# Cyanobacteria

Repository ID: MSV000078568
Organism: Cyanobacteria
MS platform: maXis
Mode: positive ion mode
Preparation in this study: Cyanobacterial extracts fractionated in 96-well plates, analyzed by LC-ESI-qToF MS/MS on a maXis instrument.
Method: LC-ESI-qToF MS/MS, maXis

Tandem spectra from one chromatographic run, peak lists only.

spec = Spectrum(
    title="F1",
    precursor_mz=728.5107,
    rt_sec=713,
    mzs=[685.435, 686.440, 687.439, 724.506, 725.521, 726.500, 728.511],
    intensities=[100.0, 60.0, 18.0, 8.7, 6.6, 3.6, 13.9]
)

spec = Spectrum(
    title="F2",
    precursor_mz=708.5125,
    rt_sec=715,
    mzs=[261.826, 395.194, 439.204, 440.210, 472.363, 474.380, 495.267, 496.272, 497.275, 551.332, 552.328, 553.332, 607.391, 608.396, 663.457, 664.457, 665.473, 705.398, 705.474, 705.555, 706.559, 708.513],
    intensities=[6.6, 8.7, 20.7, 6.3, 9.5, 7.3, 100.0, 30.3, 10.6, 34.4, 29.7, 9.1, 12.0, 11.8, 56.6, 30.7, 12.5, 7.5, 9.6, 6.0, 7.7, 81.8]
)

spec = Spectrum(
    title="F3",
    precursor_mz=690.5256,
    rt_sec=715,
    mzs=[226.946, 607.390, 686.438, 687.443, 687.553, 688.448, 690.536],
    intensities=[3.1, 3.1, 67.6, 100.0, 3.5, 27.8, 12.8]
)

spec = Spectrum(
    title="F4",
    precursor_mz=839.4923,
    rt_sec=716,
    mzs=[158.966, 175.122, 226.953, 270.985, 301.215, 481.315, 519.296, 556.229, 581.245, 582.242, 583.256, 584.260, 585.244, 615.497, 637.385, 769.541, 775.534, 776.541, 797.529, 837.274, 837.479, 839.495],
    intensities=[3.9, 5.6, 7.1, 6.4, 4.7, 3.8, 4.3, 4.3, 4.6, 5.8, 49.2, 10.0, 5.8, 4.0, 3.8, 3.9, 27.9, 13.3, 3.6, 3.9, 94.1, 100.0]
)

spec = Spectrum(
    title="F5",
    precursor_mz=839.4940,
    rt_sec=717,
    mzs=[226.951, 269.002, 270.983, 272.989, 299.193, 329.026, 566.896, 581.233, 582.249, 583.254, 584.257, 585.232, 587.436, 609.259, 611.273, 702.872, 775.539, 776.535, 835.257, 837.474, 837.578, 839.493],
    intensities=[6.8, 2.8, 3.3, 3.2, 4.2, 3.2, 3.8, 17.2, 3.3, 37.8, 11.6, 2.9, 4.6, 3.7, 3.1, 3.6, 13.0, 3.0, 3.6, 49.3, 4.5, 100.0]
)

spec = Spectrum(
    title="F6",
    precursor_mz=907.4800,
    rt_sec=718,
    mzs=[226.950, 243.148, 249.152, 299.197, 301.220, 362.916, 498.905, 581.232, 583.251, 584.259, 686.436, 702.853, 775.521, 837.482, 838.481, 839.489, 839.583, 840.487, 841.486, 842.500, 905.461, 907.476],
    intensities=[14.7, 8.0, 11.5, 7.2, 9.6, 9.4, 9.1, 10.7, 19.0, 10.4, 8.2, 9.8, 17.9, 47.2, 41.1, 100.0, 8.0, 29.4, 20.4, 11.2, 34.5, 52.1]
)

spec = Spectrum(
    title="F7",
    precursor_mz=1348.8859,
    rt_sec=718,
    mzs=[597.547, 685.315, 685.436, 686.438, 687.441, 726.474, 839.482, 1348.882],
    intensities=[3.1, 6.3, 100.0, 55.9, 15.2, 3.4, 3.1, 7.2]
)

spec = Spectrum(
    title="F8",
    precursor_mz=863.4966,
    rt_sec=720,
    mzs=[191.001, 226.952, 265.070, 270.991, 327.189, 347.245, 430.918, 512.676, 534.361, 583.253, 584.257, 607.270, 609.265, 611.276, 664.008, 685.421, 692.510, 702.899, 734.884, 860.612, 860.683, 863.495],
    intensities=[23.2, 44.2, 20.2, 20.6, 20.2, 20.6, 17.2, 19.7, 18.9, 66.1, 32.2, 17.6, 27.5, 18.0, 19.7, 22.3, 17.2, 20.2, 17.2, 29.2, 24.5, 100.0]
)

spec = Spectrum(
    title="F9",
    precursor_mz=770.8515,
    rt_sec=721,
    mzs=[108.082, 158.965, 159.002, 226.952, 294.937, 313.274, 362.383, 362.932, 430.910, 467.963, 497.312, 498.897, 511.289, 519.304, 566.894, 637.389, 644.348, 682.540, 702.883, 765.784, 768.104, 768.589],
    intensities=[41.8, 45.7, 26.4, 66.4, 26.0, 34.6, 26.9, 50.0, 56.2, 27.4, 100.0, 56.7, 28.9, 26.0, 37.0, 30.3, 25.0, 28.9, 38.0, 26.9, 27.9, 25.0]
)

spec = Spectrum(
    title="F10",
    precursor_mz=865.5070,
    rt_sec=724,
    mzs=[158.966, 226.951, 230.985, 289.002, 300.230, 316.205, 325.215, 430.200, 559.865, 583.254, 583.530, 584.255, 585.262, 607.253, 609.256, 610.278, 612.054, 622.418, 798.628, 826.495, 863.495, 865.510],
    intensities=[6.9, 13.9, 8.4, 6.9, 7.3, 7.4, 7.3, 7.3, 9.5, 22.1, 8.3, 9.0, 11.7, 11.0, 15.7, 11.2, 8.1, 8.1, 7.1, 7.6, 43.8, 100.0]
)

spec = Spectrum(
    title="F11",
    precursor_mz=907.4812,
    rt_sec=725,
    mzs=[226.951, 345.024, 362.925, 406.313, 498.342, 498.924, 581.297, 583.249, 584.252, 586.247, 614.391, 634.892, 836.972, 837.472, 838.476, 839.490, 840.491, 841.485, 843.499, 903.638, 904.539, 907.474],
    intensities=[41.8, 9.9, 10.5, 11.8, 10.5, 12.2, 9.9, 36.1, 15.5, 10.5, 10.3, 12.3, 9.9, 25.4, 10.3, 100.0, 59.3, 26.0, 16.8, 11.6, 11.6, 93.9]
)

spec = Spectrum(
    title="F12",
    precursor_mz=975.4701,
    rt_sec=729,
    mzs=[226.951, 294.936, 346.018, 362.923, 430.926, 592.477, 634.873, 701.873, 702.868, 771.879, 837.475, 838.459, 838.821, 839.390, 839.486, 840.496, 841.490, 843.516, 907.484, 912.607, 929.455, 975.470],
    intensities=[32.4, 13.9, 10.8, 28.4, 13.5, 11.0, 10.6, 9.5, 22.6, 12.0, 12.9, 11.6, 11.8, 11.6, 100.0, 46.1, 24.3, 9.5, 16.6, 9.5, 14.3, 48.1]
)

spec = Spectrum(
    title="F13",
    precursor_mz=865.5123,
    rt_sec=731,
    mzs=[216.927, 226.948, 271.006, 277.201, 330.032, 339.173, 430.910, 456.226, 528.390, 583.260, 584.253, 609.259, 615.367, 620.438, 629.494, 635.862, 645.524, 680.416, 725.510, 726.532, 863.497, 865.506],
    intensities=[7.4, 10.6, 8.2, 6.9, 6.6, 6.6, 7.2, 6.9, 7.2, 26.9, 13.4, 15.9, 8.7, 7.2, 6.8, 7.1, 6.8, 7.2, 8.1, 6.8, 32.2, 100.0]
)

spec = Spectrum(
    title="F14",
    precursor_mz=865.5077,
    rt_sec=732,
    mzs=[207.131, 211.091, 226.943, 255.969, 288.985, 329.017, 353.257, 457.853, 559.245, 583.248, 584.254, 609.265, 610.279, 611.269, 641.497, 662.465, 762.273, 827.206, 861.460, 861.717, 863.500, 865.509],
    intensities=[7.2, 11.1, 7.9, 7.2, 8.3, 7.9, 6.9, 7.6, 7.7, 34.8, 14.0, 7.4, 7.7, 11.5, 7.6, 10.1, 6.9, 8.4, 8.3, 7.1, 12.3, 100.0]
)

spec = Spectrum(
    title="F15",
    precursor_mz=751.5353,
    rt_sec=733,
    mzs=[72.036, 146.120, 158.963, 181.897, 226.941, 254.081, 337.870, 461.400, 469.902, 606.469, 685.440, 686.437, 688.483, 709.380, 710.371, 711.377, 711.453, 712.380, 748.042, 748.865, 749.514, 751.532],
    intensities=[7.9, 7.7, 6.9, 7.4, 6.6, 6.5, 6.6, 6.3, 6.9, 7.3, 7.3, 10.2, 6.9, 36.9, 16.8, 13.3, 6.9, 15.7, 6.6, 10.5, 26.5, 100.0]
)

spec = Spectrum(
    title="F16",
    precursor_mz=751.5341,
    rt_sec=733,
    mzs=[226.950, 300.918, 362.929, 430.916, 494.552, 495.577, 650.939, 683.352, 685.444, 686.439, 709.388, 710.371, 711.382, 712.384, 723.977, 747.621, 747.849, 748.535, 748.575, 748.619, 749.513, 751.532],
    intensities=[8.1, 5.6, 6.9, 10.9, 8.2, 6.7, 5.9, 6.5, 10.5, 7.0, 27.7, 15.2, 24.4, 8.8, 5.9, 5.6, 6.6, 6.1, 5.6, 6.3, 24.3, 100.0]
)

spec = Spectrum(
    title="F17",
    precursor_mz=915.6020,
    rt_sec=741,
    mzs=[90.975, 129.091, 200.953, 226.952, 237.146, 296.024, 345.009, 362.917, 400.258, 437.801, 475.206, 531.250, 565.276, 594.573, 646.446, 659.363, 660.354, 679.576, 777.531, 911.638, 913.702, 915.608],
    intensities=[9.7, 9.7, 8.5, 17.6, 9.1, 9.1, 8.5, 9.1, 9.9, 10.4, 11.2, 8.3, 9.7, 9.5, 12.8, 20.3, 11.8, 8.5, 8.3, 9.1, 13.5, 100.0]
)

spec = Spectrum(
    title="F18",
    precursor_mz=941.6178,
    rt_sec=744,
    mzs=[88.079, 157.118, 226.951, 278.177, 362.926, 430.916, 432.917, 498.900, 527.340, 537.332, 566.894, 574.250, 583.253, 634.887, 702.872, 709.097, 770.876, 839.503, 841.490, 908.483, 939.742, 941.617],
    intensities=[7.5, 7.6, 35.5, 12.2, 22.2, 20.3, 8.9, 8.6, 8.1, 7.8, 11.9, 7.5, 10.6, 8.3, 12.4, 7.8, 8.7, 9.2, 8.9, 7.6, 11.2, 100.0]
)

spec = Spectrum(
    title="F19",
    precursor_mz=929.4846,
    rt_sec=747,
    mzs=[259.080, 263.122, 469.284, 497.310, 498.307, 509.274, 537.296, 583.247, 725.519, 726.527, 726.599, 727.532, 731.482, 747.499, 793.500, 865.487, 865.525, 883.481, 884.463, 925.647, 925.735, 927.586],
    intensities=[14.8, 15.3, 18.1, 10.3, 10.5, 13.2, 20.2, 10.3, 100.0, 38.6, 9.9, 17.1, 10.1, 23.9, 11.5, 25.6, 20.6, 17.5, 12.0, 11.3, 14.6, 10.5]
)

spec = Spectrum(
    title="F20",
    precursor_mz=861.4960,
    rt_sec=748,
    mzs=[211.198, 226.947, 268.281, 288.704, 320.862, 469.279, 471.282, 555.312, 556.870, 583.257, 584.253, 609.260, 660.473, 660.797, 725.337, 725.515, 726.512, 727.524, 728.442, 857.660, 858.688, 859.710],
    intensities=[6.7, 6.4, 7.0, 7.4, 7.1, 24.1, 8.1, 6.4, 7.9, 10.4, 6.6, 10.7, 7.3, 8.1, 13.6, 100.0, 69.0, 25.1, 6.4, 10.9, 11.7, 11.3]
)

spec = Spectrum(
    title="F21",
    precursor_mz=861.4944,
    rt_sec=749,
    mzs=[142.959, 259.092, 263.128, 285.241, 288.991, 467.824, 469.323, 470.270, 475.340, 566.880, 583.240, 645.514, 721.471, 725.513, 726.516, 727.518, 728.530, 734.002, 857.667, 858.668, 858.700, 859.692],
    intensities=[8.9, 8.0, 7.9, 13.6, 8.4, 10.0, 7.6, 10.5, 7.9, 8.0, 28.1, 7.6, 7.7, 100.0, 37.9, 10.7, 11.8, 7.9, 13.0, 18.2, 20.0, 9.4]
)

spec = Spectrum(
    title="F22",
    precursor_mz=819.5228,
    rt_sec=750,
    mzs=[169.048, 226.952, 259.082, 353.262, 469.274, 495.288, 497.304, 501.349, 523.313, 523.487, 535.284, 579.286, 591.494, 592.498, 593.507, 629.488, 751.531, 752.533, 753.542, 815.645, 817.514, 817.587],
    intensities=[5.3, 7.8, 7.4, 7.8, 14.0, 6.2, 6.2, 5.2, 10.8, 4.9, 5.3, 5.3, 18.1, 9.7, 7.0, 5.2, 100.0, 49.3, 16.6, 6.3, 44.9, 7.8]
)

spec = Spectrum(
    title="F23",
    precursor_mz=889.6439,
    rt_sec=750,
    mzs=[149.130, 177.160, 191.075, 226.951, 284.230, 341.210, 411.108, 469.283, 495.563, 497.293, 498.325, 583.246, 611.526, 686.607, 750.589, 751.530, 752.535, 753.536, 758.597, 879.620, 886.682, 886.751],
    intensities=[9.7, 9.3, 9.1, 18.7, 9.9, 9.9, 9.3, 16.5, 10.3, 10.9, 10.7, 9.1, 8.9, 9.9, 9.1, 100.0, 53.7, 21.8, 10.5, 12.5, 10.7, 11.1]
)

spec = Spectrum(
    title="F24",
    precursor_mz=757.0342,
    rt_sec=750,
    mzs=[340.288, 429.403, 447.300, 470.291, 471.263, 471.299, 478.524, 621.402, 621.499, 665.042, 673.521, 677.443, 688.465, 713.379, 717.903, 727.491, 736.047, 752.530, 753.537, 754.540, 754.621, 757.030],
    intensities=[8.7, 6.4, 7.9, 10.0, 6.4, 6.5, 7.0, 13.7, 6.8, 8.7, 11.8, 7.3, 6.7, 9.4, 7.0, 6.7, 7.5, 25.0, 100.0, 32.6, 20.5, 31.3]
)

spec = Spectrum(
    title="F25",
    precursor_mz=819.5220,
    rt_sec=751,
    mzs=[173.971, 226.953, 249.001, 305.044, 353.269, 495.296, 496.808, 497.315, 523.340, 552.863, 579.300, 591.506, 592.510, 593.504, 715.531, 751.535, 752.533, 753.542, 816.686, 817.164, 817.516, 819.516],
    intensities=[5.7, 5.9, 6.0, 6.0, 10.1, 19.1, 5.9, 7.5, 7.4, 6.9, 6.4, 22.0, 15.9, 6.1, 7.6, 100.0, 59.8, 26.4, 8.0, 5.7, 64.0, 15.0]
)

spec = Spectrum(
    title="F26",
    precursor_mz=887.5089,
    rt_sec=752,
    mzs=[152.126, 180.144, 216.929, 226.953, 309.287, 320.232, 339.241, 452.512, 497.312, 523.327, 563.306, 571.798, 593.251, 621.401, 751.538, 752.536, 753.542, 754.525, 851.711, 870.717, 884.772, 885.668],
    intensities=[7.3, 10.6, 7.0, 15.4, 7.3, 8.2, 6.8, 7.3, 10.9, 7.2, 6.8, 7.0, 7.3, 7.3, 100.0, 53.6, 13.1, 7.5, 7.0, 7.7, 10.9, 9.2]
)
